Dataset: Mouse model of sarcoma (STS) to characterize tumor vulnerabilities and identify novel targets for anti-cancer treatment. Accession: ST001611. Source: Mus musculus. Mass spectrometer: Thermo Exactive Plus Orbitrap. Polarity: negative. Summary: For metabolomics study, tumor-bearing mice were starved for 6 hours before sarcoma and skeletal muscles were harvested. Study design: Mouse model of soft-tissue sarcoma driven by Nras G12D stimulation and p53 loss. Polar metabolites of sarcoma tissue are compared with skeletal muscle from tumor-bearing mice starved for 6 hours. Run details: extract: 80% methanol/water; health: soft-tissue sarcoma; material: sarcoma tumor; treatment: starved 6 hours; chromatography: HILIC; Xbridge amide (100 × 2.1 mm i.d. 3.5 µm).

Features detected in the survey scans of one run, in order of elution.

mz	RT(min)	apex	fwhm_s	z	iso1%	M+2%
163.061	7.44	7.6e4	7	-	-	-
236.992	7.44	7.6e4	16	1	20	-
155.010	7.44	7.5e4	12	-	-	-
269.088	7.44	6.5e4	8	-	-	-
168.067	7.44	6.4e4	5	-	-	-
219.045	7.44	6.4e4	6	-	-	-
302.055	7.44	6.2e4	8	-	-	-
226.083	7.44	6.0e4	10	-	-	-
425.111	7.44	5.1e4	11	-	-	-
177.040	7.44	4.9e4	12	-	-	-
281.126	7.44	4.8e4	7	-	-	-
368.125	7.44	4.4e4	7	-	-	-
299.006	7.44	4.2e4	12	-	-	-
353.157	7.44	3.1e4	5	-	-	-
218.067	7.44	3.1e4	6	-	-	-
157.036	7.44	2.8e4	13	-	-	-
255.072	7.44	2.1e4	7	-	-	-
185.155	7.44	2.1e4	17	-	-	-
273.146	7.44	2.1e4	5	-	-	-
284.162	7.44	2.1e4	6	-	-	-
523.702	7.44	2.0e4	9	-	-	-
321.081	7.44	1.7e4	6	-	-	-
289.141	7.44	1.7e4	5	-	-	-
244.067	7.44	1.4e4	10	-	-	-
293.176	7.44	1.3e4	12	-	-	-
283.104	7.44	1.2e4	6	-	-	-
252.066	7.46	3.3e5	6	1	9	-
156.991	7.46	2.2e5	16	-	-	-
187.109	7.46	2.0e5	10	1	8	-
240.099	7.46	1.3e5	6	-	-	-
364.092	7.46	1.1e5	12	1	13	-
242.052	7.46	1.1e5	8	-	-	-
202.987	7.46	1.0e5	14	-	-	-
244.130	7.46	9.4e4	12	-	-	-
125.024	7.46	7.1e4	8	-	-	-
126.905	7.46	5.5e4	12	-	-	-
225.062	7.46	5.2e4	10	-	-	-
243.135	7.46	4.0e4	13	-	-	-
293.114	7.46	3.8e4	12	-	-	-
173.003	7.46	3.8e4	7	-	-	-
283.029	7.46	3.6e4	13	-	-	-
240.000	7.46	2.7e4	17	-	-	-
344.147	7.46	2.6e4	6	-	-	-
180.034	7.46	2.5e4	7	-	-	-
171.066	7.46	2.5e4	11	-	-	-
129.056	7.46	2.5e4	14	-	-	-
196.002	7.46	2.5e4	11	-	-	-
292.544	7.46	2.4e4	5	-	-	-
158.989	7.46	2.3e4	13	-	-	-
111.009	7.46	2.2e4	12	-	-	-
231.036	7.46	2.1e4	7	-	-	-
159.066	7.46	2.0e4	12	-	-	-
868.612	7.46	1.9e4	12	-	-	-
327.182	7.46	1.8e4	7	-	-	-
374.993	7.46	1.8e4	10	-	-	-
790.541	7.46	1.7e4	11	-	-	-
191.108	7.46	1.5e4	7	-	-	-
189.077	7.46	1.5e4	7	-	-	-
176.028	7.46	1.3e4	8	-	-	-
142.051	7.46	1.2e4	6	-	-	-
105.019	7.46	1.2e4	7	-	-	-
224.165	7.46	1.0e4	6	-	-	-
119.035	7.48	3.2e5	10	1	5	-
359.120	7.48	2.0e5	6	-	-	-
149.045	7.48	1.4e5	10	-	-	-
366.110	7.48	1.3e5	8	-	-	-
321.068	7.48	1.2e5	7	1	23	-
261.047	7.48	1.0e5	9	-	-	-
229.003	7.48	8.7e4	9	-	-	-
205.065	7.48	6.7e4	6	-	-	-
155.046	7.48	6.7e4	10	-	-	-
356.060	7.48	6.4e4	7	-	-	-
116.928	7.48	5.8e4	10	-	-	-
256.236	7.48	4.9e4	19	-	-	-
115.040	7.48	4.7e4	14	-	-	-
232.975	7.48	4.1e4	14	-	-	-
293.045	7.48	4.0e4	5	-	-	-
166.018	7.48	4.0e4	10	-	-	-
253.057	7.48	3.7e4	10	-	-	-
189.088	7.48	3.5e4	7	-	-	-
141.005	7.48	2.8e4	9	-	-	-
234.976	7.48	2.7e4	12	-	-	-
302.046	7.48	2.6e4	6	-	-	-
547.168	7.48	2.5e4	6	-	-	-
150.042	7.48	2.4e4	18	-	-	-
172.142	7.48	2.3e4	16	-	-	-
173.046	7.48	1.8e4	10	-	-	-
277.050	7.48	1.6e4	7	-	-	-
247.014	7.48	1.6e4	7	-	-	-
175.061	7.48	1.5e4	12	-	-	-
236.971	7.48	1.2e4	7	-	-	-
260.133	7.48	1.1e4	9	-	-	-
192.034	7.48	9.9e3	5	-	-	-
223.020	7.48	8.5e3	9	-	-	-
203.104	7.51	2.8e5	7	1	8	-
188.056	7.51	2.0e5	5	-	-	-
337.078	7.51	1.5e5	7	1	12	-
219.099	7.51	1.2e5	10	-	-	-
367.118	7.51	8.1e4	5	-	-	-
291.049	7.51	8.1e4	9	-	-	-
236.078	7.51	7.1e4	6	-	-	-
103.040	7.51	6.6e4	12	-	-	-
153.017	7.51	4.8e4	7	-	-	-
538.215	7.51	4.3e4	6	-	-	-
278.082	7.51	4.1e4	6	-	-	-
277.033	7.51	4.1e4	10	-	-	-
267.146	7.51	3.8e4	10	-	-	-
299.162	7.51	3.3e4	7	-	-	-
112.017	7.51	3.3e4	9	-	-	-
123.902	7.51	3.1e4	10	-	-	-
279.099	7.51	3.0e4	6	-	-	-
275.054	7.51	3.0e4	6	-	-	-
217.012	7.51	2.8e4	10	-	-	-
144.067	7.51	2.7e4	9	-	-	-
605.175	7.51	2.6e4	5	-	-	-
779.883	7.51	2.3e4	5	-	-	-
179.049	7.51	2.1e4	10	-	-	-
227.104	7.51	2.0e4	7	-	-	-
248.071	7.51	1.7e4	7	-	-	-
242.078	7.51	1.6e4	10	-	-	-
253.217	7.51	1.5e4	11	-	-	-
323.092	7.51	1.5e4	6	-	-	-
204.051	7.51	1.5e4	5	-	-	-
416.143	7.51	1.5e4	5	-	-	-
157.051	7.51	1.5e4	8	-	-	-
509.705	7.51	1.4e4	6	-	-	-
427.127	7.51	1.3e4	5	-	-	-
213.186	7.51	1.1e4	7	-	-	-
130.051	7.53	3.4e5	5	-	-	-
231.062	7.53	1.7e5	6	-	-	-
391.572	7.53	1.2e5	5	-	-	-
110.985	7.53	1.1e5	13	-	-	-
120.012	7.53	9.3e4	8	-	-	-
114.020	7.53	8.3e4	6	-	-	-
784.155	7.53	6.7e4	5	-	-	-
156.030	7.53	5.2e4	6	-	-	-
572.081	7.53	4.6e4	5	-	-	-
116.934	7.53	3.1e4	16	-	-	-
368.077	7.53	2.8e4	5	-	-	-
277.087	7.53	2.8e4	6	-	-	-
403.556	7.53	2.6e4	5	-	-	-
150.002	7.53	1.6e4	11	-	-	-
189.979	7.53	1.6e4	5	-	-	-
126.031	7.53	1.5e4	7	-	-	-
257.078	7.53	1.4e4	5	-	-	-
279.233	7.53	1.3e4	12	-	-	-
159.015	7.55	2.2e5	16	1	16	14
324.051	7.55	1.8e5	6	-	-	-
664.119	7.55	1.6e5	5	1	24	-
321.050	7.55	1.2e5	7	-	-	-
382.550	7.55	1.1e5	6	-	-	-
286.051	7.55	8.1e4	5	-	-	-
261.073	7.55	7.2e4	5	-	-	-
353.096	7.55	6.7e4	5	-	-	-
360.035	7.55	6.0e4	6	-	-	-
258.073	7.55	5.9e4	6	-	-	-
260.071	7.55	5.1e4	7	-	-	-
413.081	7.55	4.8e4	5	-	-	-
335.067	7.55	4.4e4	5	-	-	-
243.062	7.55	4.1e4	6	-	-	-
320.067	7.55	3.4e4	6	-	-	-
254.991	7.55	3.1e4	5	-	-	-
302.136	7.55	2.6e4	5	-	-	-
382.022	7.55	2.3e4	5	-	-	-
188.972	7.55	2.0e4	5	-	-	-
202.003	7.55	1.8e4	5	-	-	-
302.099	7.55	1.4e4	6	-	-	-
178.985	7.55	1.0e4	6	-	-	-
192.991	7.57	3.4e5	8	-	-	-
386.034	7.57	1.1e5	5	-	-	-
215.005	7.57	1.1e5	6	-	-	-
169.008	7.57	1.0e5	5	-	-	-
309.110	7.57	8.6e4	5	-	-	-
166.984	7.57	8.2e4	18	-	-	-
230.982	7.57	7.8e4	6	-	-	-
538.706	7.57	6.0e4	5	-	-	-
379.069	7.57	5.7e4	5	-	-	-
202.083	7.57	2.4e4	8	-	-	-
259.011	7.57	1.9e4	5	-	-	-
126.015	7.57	1.8e4	7	-	-	-
126.017	7.57	1.7e4	5	-	-	-
131.046	7.57	1.5e4	7	-	-	-
246.063	7.57	1.2e4	5	-	-	-
368.038	7.59	3.2e5	5	-	-	-
152.002	7.59	2.5e5	5	-	-	-
480.077	7.59	2.4e5	6	-	-	-
245.114	7.59	1.3e5	12	-	-	-
580.050	7.59	1.1e5	5	-	-	-
353.030	7.59	9.2e4	5	-	-	-
330.061	7.59	7.9e4	7	-	-	-
307.034	7.59	6.2e4	6	-	-	-
308.056	7.59	5.5e4	5	-	-	-
232.094	7.59	3.3e4	5	-	-	-
231.099	7.59	2.7e4	5	-	-	-
265.075	7.59	2.2e4	14	-	-	-
134.047	7.61	3.7e5	9	-	-	-
563.125	7.61	2.4e5	6	-	-	-
253.050	7.61	2.3e5	5	-	-	-
428.046	7.61	2.3e5	4	-	-	-
542.113	7.61	1.9e5	5	-	-	-
253.009	7.61	1.7e5	6	-	-	-
604.070	7.61	1.5e5	5	-	-	-
281.058	7.61	1.4e5	5	-	-	-
252.997	7.61	1.3e5	5	-	-	-
341.109	7.61	1.2e5	4	-	-	-
444.022	7.61	1.2e5	6	-	-	-
213.017	7.61	1.1e5	8	-	-	-
426.022	7.61	1.1e5	5	-	-	-
296.021	7.61	9.6e4	6	-	-	-
574.060	7.61	9.1e4	4	-	-	-
498.042	7.61	6.7e4	5	-	-	-
199.170	7.61	5.8e4	26	-	-	-
212.981	7.61	4.5e4	8	-	-	-
299.099	7.61	4.4e4	7	-	-	-
173.093	7.61	4.3e4	5	-	-	-
365.049	7.63	3.1e5	6	-	-	-
249.055	7.63	2.6e5	5	-	-	-
336.051	7.63	1.7e5	6	-	-	-
303.012	7.63	1.4e5	5	-	-	-
494.047	7.63	1.3e5	5	-	-	-
352.045	7.63	1.3e5	7	-	-	-
152.996	7.63	1.1e5	8	-	-	-
175.072	7.63	7.4e4	5	-	-	-
628.059	7.63	7.3e4	5	-	-	-
223.082	7.63	6.8e4	6	-	-	-
250.973	7.63	5.8e4	6	-	-	-
159.030	7.63	5.4e4	5	-	-	-
431.091	7.65	3.6e5	6	-	-	-
193.035	7.65	3.1e5	5	-	-	-
493.109	7.65	3.1e5	5	-	-	-
119.017	7.65	1.8e5	24	-	-	-
344.033	7.65	1.7e5	5	-	-	-
111.020	7.65	1.3e5	6	-	-	-
288.120	7.65	1.3e5	5	-	-	-
496.107	7.65	1.3e5	5	-	-	-
429.075	7.65	1.2e5	3	-	-	-
205.083	7.65	1.2e5	5	-	-	-
184.002	7.65	9.9e4	5	-	-	-
671.158	7.65	9.8e4	5	-	-	-
177.034	7.65	7.9e4	5	-	-	-
359.016	7.65	4.6e4	8	-	-	-
282.558	7.66	3.3e5	6	-	-	-
536.095	7.66	3.2e5	6	-	-	-
399.010	7.66	2.4e5	7	-	-	-
254.078	7.66	2.3e5	7	-	-	-
129.019	7.66	2.2e5	8	-	-	-
647.066	7.66	1.9e5	5	-	-	-
327.130	7.66	1.5e5	5	-	-	-
160.007	7.66	9.4e4	5	-	-	-
179.046	7.66	3.9e4	5	-	-	-
153.991	7.66	3.7e4	7	-	-	-
401.025	7.68	3.3e5	6	-	-	-
613.142	7.68	2.7e5	5	-	-	-
310.994	7.68	2.5e5	6	-	-	-
384.994	7.68	2.2e5	5	-	-	-
324.974	7.68	2.2e5	3	-	-	-
280.023	7.68	1.8e5	6	-	-	-
347.250	7.68	1.7e5	7	-	-	-
266.005	7.68	1.6e5	5	-	-	-
210.088	7.68	1.0e5	6	-	-	-
427.006	7.68	9.1e4	6	-	-	-
297.082	7.68	7.3e4	7	-	-	-
227.202	7.68	6.9e4	24	-	-	-
487.027	7.70	3.4e5	3	-	-	-
236.957	7.70	3.3e5	5	-	-	-
173.518	7.70	3.2e5	7	-	-	-
268.974	7.70	2.8e5	5	-	-	-
166.975	7.70	2.6e5	6	-	-	-
629.137	7.72	1.8e5	5	-	-	-
380.060	7.72	7.4e4	8	-	-	-
882.091	7.74	3.4e5	3	-	-	-
354.984	7.74	3.1e5	6	-	-	-
230.530	7.74	3.0e5	3	-	-	-
114.020	7.74	2.3e5	7	-	-	-
969.301	7.74	2.2e5	5	-	-	-
294.927	7.74	1.8e5	6	-	-	-
871.324	7.74	1.6e5	5	-	-	-
398.026	7.74	1.6e5	6	-	-	-
271.022	7.74	1.6e5	5	-	-	-
142.051	7.74	1.5e5	6	-	-	-
363.035	7.74	1.4e5	10	-	-	-
284.978	7.74	9.2e4	5	-	-	-
582.120	7.74	8.5e4	5	-	-	-
133.027	7.74	7.4e4	5	-	-	-
209.030	7.74	6.9e4	9	-	-	-
419.065	7.76	2.8e5	5	-	-	-
272.054	7.76	2.5e5	6	-	-	-
345.025	7.76	2.1e5	7	-	-	-
198.918	7.76	2.0e5	9	-	-	-
275.089	7.76	1.5e5	5	-	-	-
275.017	7.76	1.5e5	10	-	-	-
296.979	7.76	1.3e5	7	-	-	-
229.036	7.76	1.2e5	6	-	-	-
579.028	7.76	1.2e5	6	-	-	-
682.164	7.76	1.0e5	5	-	-	-
221.984	7.76	9.1e4	9	-	-	-
402.038	7.76	8.9e4	5	-	-	-
113.036	7.76	7.2e4	5	-	-	-
290.556	7.76	7.0e4	5	-	-	-
229.047	7.78	3.1e5	5	-	-	-
453.114	7.78	2.9e5	6	-	-	-
131.059	7.78	2.7e5	6	-	-	-
460.028	7.78	2.3e5	5	-	-	-
191.067	7.78	2.1e5	6	-	-	-
343.091	7.78	2.0e5	5	-	-	-
171.041	7.78	2.0e5	5	-	-	-
783.305	7.78	1.8e5	5	-	-	-
429.058	7.78	1.6e5	5	-	-	-
243.099	7.78	1.6e5	5	-	-	-
185.057	7.78	1.5e5	5	-	-	-
347.999	7.78	1.2e5	8	-	-	-
117.019	7.78	1.0e5	15	-	-	-
232.094	7.78	9.6e4	8	-	-	-
418.033	7.78	9.4e4	6	-	-	-
610.140	7.78	8.4e4	5	-	-	-
381.078	7.78	7.2e4	6	-	-	-
310.030	7.78	5.6e4	8	-	-	-
187.109	7.78	5.5e4	6	-	-	-
269.088	7.78	5.3e4	8	-	-	-
409.075	7.78	5.3e4	9	-	-	-
487.121	7.80	3.5e5	5	-	-	-
454.029	7.80	3.3e5	6	-	-	-
750.213	7.80	3.2e5	6	1	32	-
365.136	7.80	3.0e5	6	-	-	-
260.089	7.80	2.6e5	7	-	-	-
219.062	7.80	2.5e5	5	-	-	-
212.065	7.80	2.3e5	9	-	-	-
848.190	7.80	1.8e5	6	-	-	-
881.282	7.80	1.8e5	5	-	-	-
979.260	7.80	1.8e5	5	-	-	-
165.040	7.80	1.8e5	10	-	-	-
618.193	7.80	1.6e5	5	-	-	-
265.995	7.80	1.3e5	8	-	-	-
299.088	7.80	1.2e5	6	-	-	-
463.113	7.80	1.1e5	5	-	-	-
638.033	7.80	1.0e5	6	-	-	-
288.051	7.80	1.0e5	9	-	-	-
159.077	7.80	1.0e5	7	-	-	-
946.168	7.80	9.5e4	5	-	-	-
581.118	7.80	9.0e4	7	-	-	-
387.010	7.80	8.8e4	5	-	-	-
290.100	7.82	1.9e5	6	-	-	-
582.075	7.82	1.8e5	6	-	-	-
616.084	7.82	1.8e5	6	-	-	-
815.096	7.82	1.6e5	7	-	-	-
523.999	7.82	1.4e5	7	-	-	-
319.044	7.82	1.4e5	8	-	-	-
738.142	7.82	1.2e5	5	-	-	-
858.062	7.82	1.1e5	6	-	-	-
606.122	7.82	7.9e4	5	-	-	-
205.035	7.82	6.4e4	8	-	-	-
547.120	7.84	3.6e5	6	-	-	-
680.161	7.84	3.6e5	5	-	-	-
748.104	7.84	3.4e5	5	-	-	-
585.078	7.84	3.1e5	6	-	-	-
412.074	7.84	2.8e5	7	-	-	-
618.172	7.84	2.4e5	5	-	-	-
111.009	7.84	2.3e5	3	-	-	-
781.196	7.84	2.1e5	5	-	-	-
566.107	7.84	1.8e5	6	-	-	-
684.026	7.84	1.5e5	6	-	-	-
279.155	7.84	1.5e5	5	-	-	-
622.083	7.84	1.1e5	5	-	-	-
583.059	7.84	1.0e5	5	-	-	-
489.042	7.84	9.8e4	9	-	-	-
236.948	7.84	7.6e4	7	-	-	-
508.013	7.84	5.9e4	7	-	-	-
201.052	7.84	5.7e4	5	-	-	-
109.976	7.84	2.7e4	5	-	-	-
541.033	7.86	3.1e5	5	-	-	-
415.005	7.86	2.8e5	5	-	-	-
384.037	7.86	2.8e5	6	-	-	-
606.087	7.86	2.6e5	6	-	-	-
747.131	7.86	2.0e5	5	-	-	-
227.076	7.86	1.8e5	6	-	-	-
686.056	7.86	1.8e5	6	-	-	-
476.959	7.86	1.8e5	7	-	-	-
341.026	7.86	1.6e5	6	-	-	-
394.956	7.86	1.3e5	7	-	-	-
399.010	7.86	1.3e5	5	-	-	-
441.033	7.86	1.1e5	7	-	-	-
281.004	7.86	1.0e5	6	-	-	-
459.031	7.86	9.9e4	5	-	-	-
228.064	7.86	9.3e4	7	-	-	-
236.957	7.86	9.0e4	5	-	-	-
367.065	7.86	7.8e4	5	-	-	-
220.983	7.86	6.2e4	5	-	-	-
271.102	7.86	5.3e4	6	-	-	-
227.202	7.86	5.2e4	32	-	-	-
435.060	7.87	3.0e5	6	-	-	-
193.983	7.87	2.9e5	6	-	-	-
306.067	7.87	2.8e5	6	2	30	-
218.947	7.87	2.0e5	6	-	-	-
238.010	7.87	1.8e5	7	-	-	-
402.011	7.87	1.8e5	7	-	-	-
232.014	7.87	1.7e5	6	-	-	-
216.036	7.87	1.6e5	6	-	-	-
622.154	7.87	1.3e5	5	-	-	-
460.099	7.87	9.4e4	7	-	-	-
215.065	7.87	9.0e4	7	-	-	-
